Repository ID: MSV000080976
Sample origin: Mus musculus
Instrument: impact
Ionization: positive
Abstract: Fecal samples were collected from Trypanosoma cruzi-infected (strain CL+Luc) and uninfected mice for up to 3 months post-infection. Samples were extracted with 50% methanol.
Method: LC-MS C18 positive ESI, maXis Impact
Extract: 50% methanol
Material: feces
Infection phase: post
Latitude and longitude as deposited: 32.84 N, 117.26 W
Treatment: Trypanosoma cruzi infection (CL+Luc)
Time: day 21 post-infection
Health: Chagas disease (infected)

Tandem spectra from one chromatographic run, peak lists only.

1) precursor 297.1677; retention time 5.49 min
|peak_mz|norm. int.|
|:-:|:-:|
|93.0781|121|
|95.0920|72|
|107.0918|149|
|115.0116|130|
|121.1053|91|
|123.0488|675|
|124.0505|105|
|125.0614|85|
|131.0083|70|
|133.0206|84|
|133.0575|187|
|134.0661|311|
|135.1220|117|
|137.0693|73|
|145.0757|187|
|151.0328|165|
|153.0708|102|
|154.0809|600|
|159.1207|85|
|160.0641|94|
|173.0529|124|
|173.0942|93|
|174.0956|999|
|180.0793|74|
|181.0861|106|
|183.0993|104|
|191.0629|289|
|203.1159|887|
|209.0737|111|
|225.1351|106|
|231.0939|89|
|232.1371|284|
|233.1338|70|
|247.0871|86|
|249.1037|237|
|261.1566|134|

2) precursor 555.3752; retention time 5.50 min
|peak_mz|norm. int.|
|:-:|:-:|
|85.0347|215|
|95.0897|53|
|103.0810|236|
|104.0847|52|
|117.0957|59|
|119.0917|79|
|120.0854|59|
|122.0315|102|
|130.0916|137|
|131.0752|999|
|132.0799|63|
|133.1052|81|
|144.1077|161|
|148.0999|54|
|164.0431|74|
|166.0905|118|
|189.1657|63|
|203.1835|51|
|274.1141|115|
|277.0901|74|
|333.2094|180|
|355.2673|88|
|378.2678|49|
|394.2988|57|
|426.2747|64|
|431.2442|54|
|454.3036|83|
|455.3140|537|
|456.3186|202|
|457.3297|152|
|458.3253|54|
|465.2531|49|
|473.3246|100|
|535.2499|54|
|553.2554|76|
|553.2996|72|

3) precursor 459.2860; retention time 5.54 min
|peak_mz|norm. int.|
|:-:|:-:|
|95.0921|39|
|105.0785|39|
|107.0901|60|
|119.0910|50|
|121.1072|52|
|123.0499|37|
|133.1034|36|
|139.1171|36|
|147.1213|48|
|149.1012|185|
|149.1356|46|
|151.0824|35|
|159.1214|48|
|161.1370|57|
|169.1001|60|
|175.1166|41|
|189.1287|79|
|203.1459|47|
|206.1241|40|
|251.0985|48|
|261.1908|35|
|263.0861|206|
|264.0874|57|
|281.0938|66|
|355.2597|48|
|356.2744|36|
|379.2457|40|
|425.1882|44|
|429.2268|56|
|433.2829|64|
|434.2879|65|
|449.2582|52|
|456.3234|48|
|457.2650|47|
|457.3017|66|
|459.2848|999|

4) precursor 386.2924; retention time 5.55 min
|peak_mz|norm. int.|
|:-:|:-:|
|67.0616|67|
|81.0760|108|
|83.0916|102|
|85.0343|85|
|95.0912|578|
|96.0944|52|
|97.0700|30|
|97.1066|78|
|105.0746|37|
|109.1066|546|
|110.1111|43|
|121.1054|30|
|123.1217|142|
|133.1043|30|
|144.1071|157|
|145.1065|47|
|155.0898|75|
|157.1060|32|
|159.1217|42|
|165.1684|269|
|166.1699|40|
|169.1053|34|
|173.1013|90|
|183.1226|84|
|183.1789|325|
|184.1830|53|
|197.1378|51|
|209.1348|34|
|210.1433|60|
|211.1517|42|
|311.2052|111|
|327.2201|55|
|351.2354|32|
|369.2455|142|
|370.2495|40|
|386.2928|999|

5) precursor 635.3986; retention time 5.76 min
|peak_mz|norm. int.|
|:-:|:-:|
|536.2365|14|
|563.3782|214|
|564.3820|69|
|565.3834|10|
|635.3987|999|

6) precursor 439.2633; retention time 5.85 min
|peak_mz|norm. int.|
|:-:|:-:|
|81.0744|115|
|85.0341|999|
|107.0899|161|
|119.0900|147|
|121.1062|154|
|123.1216|120|
|131.0772|111|
|133.1064|130|
|135.1241|160|
|144.1075|260|
|145.1068|105|
|147.1226|266|
|149.0996|197|
|151.1177|107|
|157.1070|134|
|161.1352|171|
|162.1159|390|
|173.1382|113|
|189.1359|105|
|201.0959|99|
|255.1389|126|
|335.1923|181|
|353.2027|137|
|371.2122|188|
|403.2506|165|
|403.7582|117|
|437.1960|135|
|437.2766|203|
|439.2642|938|

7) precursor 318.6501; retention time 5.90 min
|peak_mz|norm. int.|
|:-:|:-:|
|81.0758|141|
|83.0924|105|
|93.0770|131|
|95.0919|170|
|107.0897|176|
|119.0934|131|
|121.1049|132|
|123.1245|104|
|131.0880|92|
|133.1076|111|
|143.0890|90|
|145.1059|130|
|147.1211|167|
|157.1078|108|
|159.1219|141|
|165.0966|153|
|173.1368|95|
|185.1338|89|
|192.0361|122|
|202.0206|168|
|204.0006|163|
|210.0470|154|
|218.0168|98|
|220.0328|233|
|222.0130|258|
|238.0439|365|
|239.1855|97|
|240.0246|148|
|246.0108|183|
|247.1726|102|
|254.0371|117|
|254.2076|91|
|256.0532|410|
|264.0217|508|
|282.0320|999|
|300.0427|168|

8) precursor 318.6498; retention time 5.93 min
|peak_mz|norm. int.|
|:-:|:-:|
|81.0757|93|
|105.0757|97|
|107.0910|98|
|109.1084|113|
|119.0898|110|
|121.1066|85|
|133.1071|121|
|135.1231|103|
|145.1051|127|
|147.1215|91|
|157.1065|70|
|159.1234|150|
|161.1376|62|
|171.1192|70|
|173.1391|93|
|192.0393|96|
|199.1547|67|
|202.0226|164|
|204.0015|293|
|210.0492|171|
|213.1679|75|
|220.0303|160|
|222.0126|355|
|227.1874|112|
|228.0590|105|
|238.0421|238|
|239.1815|70|
|240.0214|109|
|246.0128|163|
|254.0388|124|
|254.2045|85|
|256.0525|321|
|264.0221|444|
|282.0322|999|
|283.0355|147|
|300.0445|119|

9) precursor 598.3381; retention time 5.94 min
|peak_mz|norm. int.|
|:-:|:-:|
|126.0279|22|
|145.1081|20|
|146.0651|623|
|147.0689|111|
|147.1202|35|
|159.1224|27|
|161.1375|18|
|162.0602|999|
|163.0630|133|
|185.1363|23|
|190.0545|717|
|191.0579|103|
|199.1504|27|
|208.0650|997|
|209.0672|137|
|213.1684|22|
|215.1867|15|
|227.1494|30|
|245.1582|66|
|247.1747|39|
|254.2079|17|
|259.1766|19|
|261.1924|19|
|273.1909|22|
|297.1286|17|
|319.2458|45|
|337.2560|93|
|338.2626|33|
|355.2664|805|
|356.2701|262|
|357.2694|26|
|373.2767|17|
|457.2587|21|
|462.2689|110|
|463.2734|39|
|595.3392|18|

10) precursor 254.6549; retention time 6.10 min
|peak_mz|norm. int.|
|:-:|:-:|
|79.0607|309|
|81.0756|500|
|91.0602|458|
|93.0758|631|
|95.0905|616|
|105.0745|727|
|107.0917|794|
|109.1069|394|
|121.1080|328|
|123.0435|375|
|130.0513|496|
|133.1063|420|
|137.0592|286|
|143.0604|341|
|144.0671|388|
|147.1224|424|
|150.0668|410|
|161.1375|282|
|163.0745|318|
|170.0829|520|
|171.0900|306|
|175.0349|303|
|177.0908|489|
|178.1005|320|
|184.0989|340|
|185.0535|331|
|193.0457|296|
|197.1064|476|
|203.0635|388|
|204.1145|288|
|207.0580|363|
|207.1254|301|
|217.0785|469|
|225.1365|999|
|237.0852|301|
|239.1004|329|

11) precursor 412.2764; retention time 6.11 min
|peak_mz|norm. int.|
|:-:|:-:|
|95.0914|122|
|107.0906|67|
|109.1063|91|
|119.0905|67|
|121.1060|91|
|123.1223|38|
|133.1070|58|
|135.1224|101|
|147.1218|104|
|149.1368|103|
|161.1385|159|
|163.1514|82|
|167.1101|41|
|175.1518|96|
|181.1282|38|
|189.1667|52|
|195.1419|65|
|201.1674|64|
|207.1425|42|
|209.1580|39|
|215.1839|144|
|221.1581|120|
|229.1981|40|
|235.1716|38|
|243.2152|55|
|247.1727|136|
|261.1888|86|
|263.2057|41|
|275.2039|69|
|301.2202|35|
|321.2630|48|
|339.2715|70|
|357.2821|999|
|358.2852|263|
|395.2288|138|
|396.2316|45|

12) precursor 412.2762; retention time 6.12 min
|peak_mz|norm. int.|
|:-:|:-:|
|95.0916|70|
|105.0751|49|
|107.0913|77|
|109.1069|92|
|119.0911|79|
|121.1073|86|
|133.1060|105|
|135.1210|135|
|145.1057|38|
|147.1216|127|
|149.1380|107|
|159.1228|43|
|161.1379|123|
|163.1538|68|
|167.1122|42|
|175.1530|90|
|181.1277|45|
|187.1541|40|
|189.1683|51|
|195.1434|97|
|201.1678|72|
|209.1594|34|
|215.1845|116|
|221.1591|101|
|229.1629|33|
|229.1987|65|
|235.1727|35|
|243.2151|59|
|247.1718|128|
|261.1901|92|
|275.2037|75|
|321.2609|47|
|339.2731|85|
|357.2816|999|
|358.2856|255|
|395.2293|85|
